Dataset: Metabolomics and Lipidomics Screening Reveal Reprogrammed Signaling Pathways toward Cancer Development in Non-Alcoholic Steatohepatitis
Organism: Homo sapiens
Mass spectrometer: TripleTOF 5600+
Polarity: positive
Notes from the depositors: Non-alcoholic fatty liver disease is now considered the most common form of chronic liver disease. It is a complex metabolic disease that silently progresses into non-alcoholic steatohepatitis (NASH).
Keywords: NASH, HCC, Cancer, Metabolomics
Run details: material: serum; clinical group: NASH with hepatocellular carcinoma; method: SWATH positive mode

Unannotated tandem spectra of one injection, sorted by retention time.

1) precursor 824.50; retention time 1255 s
abundant | 811.5198	804.5604	812.5280	806.5696	184.0740	550.5219	810.5468	816.5724
less abundant | 805.6057	817.5796	813.5237	566.5289	819.5220	815.6967	815.5478	568.5259	739.5267	821.5084	820.5196	802.4806	569.5379	741.5370

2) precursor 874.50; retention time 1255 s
abundant | 599.5056	855.5392	856.5400	870.5237	869.5086	866.5297	857.5388	871.5515	577.5247	867.5330	863.5440	603.5363	868.5428	862.5170	604.5381	739.5175	865.5084	860.5198	859.5198	871.0772	579.5473	627.5435

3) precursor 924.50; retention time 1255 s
abundant | 627.5378	901.5320	909.5210	904.5703	913.5052	921.5214	902.5305	887.5629	906.4767	904.9285	628.5358	910.5450	915.1001	906.8341	475.3441	905.5746	918.6270	741.5299	904.2346	902.3906	901.6290
less abundant | 917.3766

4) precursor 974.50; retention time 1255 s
abundant | 964.7117	527.3150	531.3419	509.3763	963.4938	957.5518	505.3258	529.3254	525.3441	489.3592	966.6317	503.3178	547.3449	969.6013	965.7108	959.4692	956.5580	958.6936	964.0554	545.3202	543.2935	499.2733

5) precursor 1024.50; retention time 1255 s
abundant | 547.3365	543.2840	1000.6794	1000.6106	1001.6834	551.3053	1022.6893	1011.6577	1005.5818	1003.6870	1012.6634	576.3586	509.3765	1007.7084	1021.6903	529.2851	1014.5781	595.3208	563.3178	559.3959	1017.6382	1004.7119

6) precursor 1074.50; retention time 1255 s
abundant | 1057.6556	1061.6882	1061.5692	1053.5034	1056.7212	1068.6453	1035.8329	1054.6941	1054.9880	585.3088	1065.5872	1054.5955	586.3116	1062.0580	1055.4453	1072.6036	1069.6857	1051.6660	1064.6002	563.3047	1055.7607	1063.6425

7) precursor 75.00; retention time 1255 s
abundant | 59.0507
less abundant | 69.0443	53.0030	61.0283	60.0490	72.0825	70.0672

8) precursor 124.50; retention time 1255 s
abundant | 118.0862	59.0491	58.0654	65.0389	114.0926	73.0649	121.0302
less abundant | 107.0697	122.0941	79.0517	77.0377	72.0820	91.0533	117.0620	59.0710	93.0562	119.0922	108.0804	60.0460	106.0657	103.0565	109.0736

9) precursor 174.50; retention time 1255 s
abundant | 158.1548	149.0206
less abundant | 158.1001	102.0920	135.0422	135.1128	105.0672	91.0529	159.1568	163.0386	131.0847	170.1001	57.0693	93.0645	55.0537	156.0852	161.0955	121.0277	117.0576	133.0967	149.1202	157.0861

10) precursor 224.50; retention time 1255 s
abundant | 149.0214	205.1581	220.1836
less abundant | 159.0648	177.1252	219.1732	206.1619	145.1001	107.0833	119.0845	93.0689	207.1596	177.0550	91.0535	203.1404	173.0787	95.0840	55.0534	161.1326	214.0901	217.1054	129.0649

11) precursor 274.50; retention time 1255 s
abundant | 149.0234
less abundant | 150.0258	205.0879	254.2509	270.2813
low abundance | 256.3030

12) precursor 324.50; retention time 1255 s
abundant | 253.2183	304.2997	285.2443	147.0789	319.2824	320.2895	133.0945	151.0961	295.2262	321.2245	286.2400	307.2311	317.1212	301.1430	281.2428	95.0854	301.2138	163.0729	299.2680	112.8937	314.3297	199.1684

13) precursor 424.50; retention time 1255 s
abundant | 413.3060	415.3356	414.3063	405.3336	377.3134	387.3149
less abundant | 185.0796	389.3363	401.3059	403.3170	421.3466	419.3216	391.3398	359.2957	313.2732	277.2149	407.3357	411.3246	129.0165	357.2822	417.3383	395.3014

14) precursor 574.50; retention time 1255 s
abundant | 550.6309	557.3777	559.3986	551.6370	561.4177	571.3415	562.4220	560.4041	563.4264	535.4024	558.3681	551.3742	563.3135	517.3856	537.4187	519.4072
less abundant | 553.4141	555.3617	499.3745	550.3550	503.4124	521.4221

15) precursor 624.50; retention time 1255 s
abundant | 610.1837	621.4111	611.1837	619.4039	617.3875	611.3246	603.4084	355.0717	607.4578	613.3359	601.3958	605.4320	612.1857	609.4593	615.4628	616.1801	604.4158	616.4136	309.2818	609.2947	620.4223	613.1850

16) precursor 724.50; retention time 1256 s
abundant | 701.5569	184.0726	702.5547	703.5688	704.5761
less abundant | 185.0762	705.5767	680.4356	713.4968	715.5592
low abundance | 682.4514	503.3050

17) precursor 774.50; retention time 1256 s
abundant | 767.4951	768.4930	184.0749	769.5056	751.5531	752.5319
less abundant | 757.5400	756.5494	755.5591	758.2112	760.5172	758.5620	766.5059	754.5294	770.4974	771.5233	309.2807	772.5641	760.2160	761.5642	759.5622	753.4511

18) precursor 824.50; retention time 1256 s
abundant | 811.5222	812.5322	810.5625	804.5322	550.5192	806.5569	805.5803	813.5339
less abundant | 184.0712	309.2768	803.5374	814.5718	818.5065	568.5317	821.5385	800.5790	551.5127	804.6058	577.5263	816.5862	818.5721	822.5479

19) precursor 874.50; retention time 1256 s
abundant | 855.5594	870.5581	603.5337	599.5021	859.5289	604.5379	856.5562	577.5208	869.5208	857.5448	739.5176	627.5451	862.5704	871.5804	600.5048	871.0770	872.5413	855.3900	854.5302	863.5436	628.5461	866.4968

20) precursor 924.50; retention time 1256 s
abundant | 627.5288	628.5283	921.9960	909.5493	489.3543	904.4681	908.2552	906.6104	475.3366	901.5100	505.3247	922.9846	910.5283	479.3132	491.3171	915.6164	914.6074	913.5063	919.6152	914.8139	907.5885	650.4805

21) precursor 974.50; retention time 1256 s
abundant | 964.7060	505.3273	531.3565	527.3141	547.3396	962.5918	509.3830	965.7010	525.3572	957.5784	533.3832	971.5901	955.5804	963.5204	489.3554	969.5989	972.6699	529.3359	961.3755	963.6929	487.3348	966.7099

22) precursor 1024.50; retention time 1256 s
abundant | 1021.6714	1007.6612	563.3114	547.3400	1013.6146	585.2953	569.3140	1008.6519	1013.7039	543.2876	1001.5888	1017.6566	573.3434	1001.6495	739.5176	1003.6092	741.5346	548.3438	1016.6335	1004.7080	531.3631	505.3288

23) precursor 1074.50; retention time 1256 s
abundant | 1052.6997	1065.7007	1072.7772	1055.6071	1062.6582	1057.6392	1050.6134	1051.6271	1059.6737	739.5270	601.3790	585.2937	571.3371	1053.7333	631.2756	1063.4801	1054.6718	1056.5502	1069.6570	1061.6466	569.3371	1058.7206

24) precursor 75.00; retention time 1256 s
abundant | 59.0506
less abundant | 53.0018	69.0446	61.0301	60.0473	60.0816	53.0403	70.0681	72.0811

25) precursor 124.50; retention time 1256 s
abundant | 118.0858	58.0650	59.0484	72.0799	121.0270	65.0377	73.0638
less abundant | 77.0388	59.0727	91.0541	122.0968	93.0313	109.0613	120.0793	109.0082	108.0779	55.0537	93.0579	70.0641	60.0464	106.0668	81.0672

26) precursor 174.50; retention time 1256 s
abundant | 158.1523	149.0210
less abundant | 102.0892	135.0996	159.1562	73.0640	93.0647	162.1151	135.0429	163.0387	152.1422	150.0270	158.0952	171.1012	91.0513	59.0477	136.0477	121.0280	77.0378	55.0536	117.0643	170.0968

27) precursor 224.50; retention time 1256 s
abundant | 205.1584	149.0225	220.1813
less abundant | 205.1026	207.1684	219.1745	135.0768	206.1635	177.0556	159.0664	163.1470	145.1029	133.1011	93.0679	105.0669	119.0868	95.0852	165.0616	121.1029	141.0014	91.0525	177.1278

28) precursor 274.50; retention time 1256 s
abundant | 149.0233
less abundant | 150.0282	205.0865	254.2483	256.2996

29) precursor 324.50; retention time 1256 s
abundant | 253.2154	304.2999	317.1177	147.0796	285.2384	151.0997	295.2490	301.1392	289.2708	319.2857	319.2172	111.1167	307.2575	123.1145	133.0949	281.2530	199.1675	279.2247	197.9274	309.2369	277.2152	318.2922

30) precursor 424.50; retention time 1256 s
abundant | 413.3063	414.3062	387.3151	405.3376	415.3530	403.3313	419.3164
less abundant | 401.3202	415.3032	389.3259	185.0808	411.3216	377.3064	421.3399	391.3358	129.0168	395.2975	277.2157	407.3315	409.3110	313.2735	385.3096

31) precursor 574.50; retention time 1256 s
abundant | 550.6280	557.3734	559.3947	551.6299	551.3605	561.4058	558.3730	562.4171	563.3091	519.4033	571.3336	537.4094	560.4026
less abundant | 517.3847	535.3967	555.3672	563.4346	565.3039	501.3907	570.4419	569.4258	503.4058

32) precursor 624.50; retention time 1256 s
abundant | 610.1821	611.1797	611.3307	605.4207	603.4108	355.0685	621.4015	619.4008	612.1804	609.4667	617.3809	614.4706	601.3886	615.3621	616.1750	607.4432	607.3789	613.3372	591.4515	620.4161	604.4069	615.4580

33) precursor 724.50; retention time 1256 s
abundant | 701.5588	184.0734	702.5593	703.5709
less abundant | 704.5822	185.0765	705.5651	680.4473	682.4529
low abundance | 664.4734	701.4009	714.5156

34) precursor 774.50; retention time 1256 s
abundant | 767.4978	768.4991	184.0743	769.4979	756.5413
less abundant | 751.5554	754.5428	758.5546	753.5214	757.5265	752.5536	770.5074	758.2291	760.5082	761.0134	755.5728	761.5727	762.5328	771.5079	751.5110	759.2286	760.2197

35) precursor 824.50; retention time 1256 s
abundant | 811.5252	812.5156	550.5161	806.5589	810.5483	803.5349	184.0741	816.5688	800.5722
less abundant | 309.2803	804.5372	804.6099	813.5126	818.5153	807.6048	802.5170	805.5770	815.5060	551.5283	808.5765	815.5974	802.5989

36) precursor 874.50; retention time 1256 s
abundant | 855.5472	856.5632	603.5356	599.5018	859.5392	863.5601	857.5627	867.5444	868.5112	872.5425	862.5387	852.5349	871.0731	851.5341	870.5947	871.5566	604.5369	860.5255	869.4678	623.5007	627.5458	869.5535

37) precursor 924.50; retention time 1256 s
abundant | 627.5331	922.0122	901.5158	909.5403	913.5137	919.6614	915.0927	628.5453	910.5774	487.3406	906.5833	475.3343	920.4995	905.5049	690.3708	911.6151	902.3661	924.5049	914.5147	908.2529	919.4771	922.6655

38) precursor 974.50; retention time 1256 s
abundant | 964.7200	525.3539	965.6922	951.6497	531.3649	505.3342	967.7032	491.3220	501.3183	541.2838	489.3635	510.3789	960.6234	962.1823	741.4966	961.6835	951.5059	971.5677	957.5433	543.2761	513.3524	958.5656

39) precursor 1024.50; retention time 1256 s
abundant | 1009.6595	1007.6505	547.3424	545.3055	1011.6784	1015.7242	1004.5986	585.2968	1005.5372	567.2936	1020.6205	563.3051	1013.7010	509.3852	572.3294	569.3190	533.3806	1002.6326	1019.5354	1018.6780	583.2849	1002.5638

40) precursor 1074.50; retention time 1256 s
abundant | 1066.6646	1050.7198	1062.6660	613.3355	1055.5262	1059.6709	1058.0992	1057.5114	1057.6787	1061.6194	1056.7469	547.3450	1056.7115	1055.2990	939.4689	1060.7322	1067.6670	1069.6516	1051.5476	569.3325	601.2599	585.2926

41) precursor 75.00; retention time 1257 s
abundant | 59.0486
less abundant | 69.0447	53.0017	61.0280	72.0812	60.0458	53.0376	65.0379
low abundance | 70.0623

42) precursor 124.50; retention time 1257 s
abundant | 118.0867	59.0505	65.0386	58.0660	121.0286
less abundant | 73.0659	122.0941	91.0544	93.0612	109.0760	79.0556	59.0733	121.0850	119.0871	114.0930	107.0770	108.0807	72.0813	67.0548	81.0631	77.0400	120.0819

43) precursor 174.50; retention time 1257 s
abundant | 158.1537	149.0233
less abundant | 135.0438	73.0665	156.0787	135.0956	102.0918	162.1034	158.0963	161.0954	91.0561	57.0710	159.1568	159.0671	117.0622	153.1323	55.0559	151.1015	79.0555	109.0997	93.0650	150.0281

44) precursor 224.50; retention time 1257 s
abundant | 149.0236	205.1586	220.1830
less abundant | 159.0666	219.1752	217.1098	177.0571	206.1637	77.0393	119.0850	158.0304	79.0542	91.0547	133.1006	177.1267	145.0999	81.0706	135.1162	107.0851	131.0871	109.1008	93.0700

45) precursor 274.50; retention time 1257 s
abundant | 149.0220
less abundant | 150.0256	205.0831	256.2969
low abundance | 270.2800	254.2468

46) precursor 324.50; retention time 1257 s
abundant | 253.2194	304.2981	285.2409	133.0949	199.1659	309.2235	305.2989	151.0965	277.2165	317.1155	112.8945	147.0810	319.2836	307.2287	111.1161	301.1402	283.1770	313.2629	175.1478	261.2185	295.2624	109.0996

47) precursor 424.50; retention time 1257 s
abundant | 413.3056	415.3272	405.3359	414.3077	387.3141	377.3195
less abundant | 403.3330	185.0801	419.3151	389.3321	421.3414	417.3292	129.0173	359.2926	391.3587	277.2132	401.3054	407.3367	259.1555	395.3020	357.2782	313.2713

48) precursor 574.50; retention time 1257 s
abundant | 550.6289	557.3721	559.3914	561.3979	551.3704	551.6264	562.4128	571.3375	553.3687	560.3973	558.3741	563.3131	563.4220	564.3710	569.4095	555.3520
less abundant | 519.3995	569.3076	565.3262	535.3972	552.3781	572.3392

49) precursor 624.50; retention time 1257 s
abundant | 610.1797	612.1733	611.1803	621.4174	601.3865	355.0660	619.3928	607.4337	615.4590	609.4535	611.3285	603.4177	605.4224	616.1774	614.4681	613.3350	617.3713	589.4434	591.4540	606.4181	604.4008	356.0667

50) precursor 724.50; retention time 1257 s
abundant | 701.5593	184.0736	702.5578	703.5709
less abundant | 704.5739	724.5079	185.0765	680.4420	705.5786
low abundance | 701.4135	718.5057	681.4517	719.5480

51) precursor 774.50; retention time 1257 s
abundant | 767.4893	768.4865	184.0730	751.5671	769.4962
less abundant | 752.5327	760.5404	758.2190	756.5547	771.5348	754.5292	757.4307	755.5505	758.5789	770.5156	753.4828	753.5708	761.5159	757.5396	309.2802	760.2313	759.5820

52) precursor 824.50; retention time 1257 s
abundant | 811.5083	550.5122	810.5496	804.5622	812.5222	805.5672	184.0730	821.5520	813.5282	806.5646	551.5193	814.5483	822.5593	803.5600	802.6161	309.2781	815.6208	801.4408	817.5540	568.5322	549.4882	818.4990

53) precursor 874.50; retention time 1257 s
abundant | 599.4989	603.5331	855.5533	870.5508	863.5592	600.5005	856.5699	604.5329	871.0759	627.5347	871.4023	577.5115	865.5985	858.5428	859.5370	866.5059
less abundant | 861.5709	867.5464	857.5754	739.5168	623.5093	309.2778

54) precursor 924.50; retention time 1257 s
abundant | 627.5366	628.5356	887.5653	922.0219	903.5427	905.5467	489.3605	915.5734	906.5788	922.4955	491.3205	461.3316
less abundant | 479.3202	906.2620	901.5068	918.5144	629.5403	510.3170	477.3532	915.6562	487.3451	509.3761

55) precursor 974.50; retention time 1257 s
abundant | 964.7218	972.6418	505.3291	963.4893	965.7175	965.4982	527.3127	531.3472	963.6524	543.2974	509.3894	958.9084	525.3539	953.7073	959.6200	951.5320	956.4553	533.3850	513.3085	965.5907	956.6542	953.9513

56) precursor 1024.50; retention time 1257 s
abundant | 547.3459	563.3151	1019.6022	569.3005	1001.5703	1013.6326	1017.6965	509.3933	1020.6605	1021.7137	1015.6586	1004.6790	1006.6350	1018.6826	1008.6883	527.3164	525.3559	1003.6713	555.3581	587.3062	1012.6038	529.2687

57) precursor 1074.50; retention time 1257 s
abundant | 607.3100	1060.6866	1072.6272	1069.6376	1070.7036	1054.7228	587.2822	1068.6530	1056.5621	1052.6937	1071.6221	1057.6660	1056.7021	613.3228	565.2771	1055.7668	1067.6182	585.2916	1057.5847	589.3081	1058.6677	1055.5477

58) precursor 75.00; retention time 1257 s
abundant | 59.0501
less abundant | 53.0026	69.0450	60.0513	61.0299
low abundance | 58.8706	70.0643

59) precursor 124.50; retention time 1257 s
abundant | 118.0851	59.0479	65.0379	58.0641	121.0289	73.0644
less abundant | 59.0719	61.0254	80.0480	93.0558	122.0931	91.0526	55.0527	77.0379	72.0799	79.0533	67.0504	119.0875	120.0791	108.0787	60.0426	109.0067

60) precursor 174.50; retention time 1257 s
abundant | 158.1547	149.0231
less abundant | 162.1129	135.0461	163.1203	158.0990	135.1025	73.0648	59.0491	93.0672	170.0971	102.0927	117.0668	115.0566	105.0711	57.0698	163.0363	152.1430	159.1589	91.0566	161.0949	150.0279

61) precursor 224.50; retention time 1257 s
abundant | 149.0235	205.1610	207.1687	159.0658
less abundant | 220.1814	217.1087	133.0994	177.0553	219.1760	119.0878	203.1437	129.0704	137.0992	206.1601	222.1141	73.0650	211.1751	55.0544	221.1848	117.0708	121.0279	147.1159

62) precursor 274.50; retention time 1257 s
abundant | 149.0223
less abundant | 150.0259	205.0853
low abundance | 270.2800	256.3006

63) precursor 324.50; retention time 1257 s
abundant | 253.2173	285.2437	147.0807	263.2388	319.2839	307.2379	301.1422	304.2996	151.0984	317.1224	277.2214	199.1696	95.0856	316.2231	135.1180	281.2510	305.3042	305.1449	161.1327
less abundant | 69.0710	57.0712	309.2474
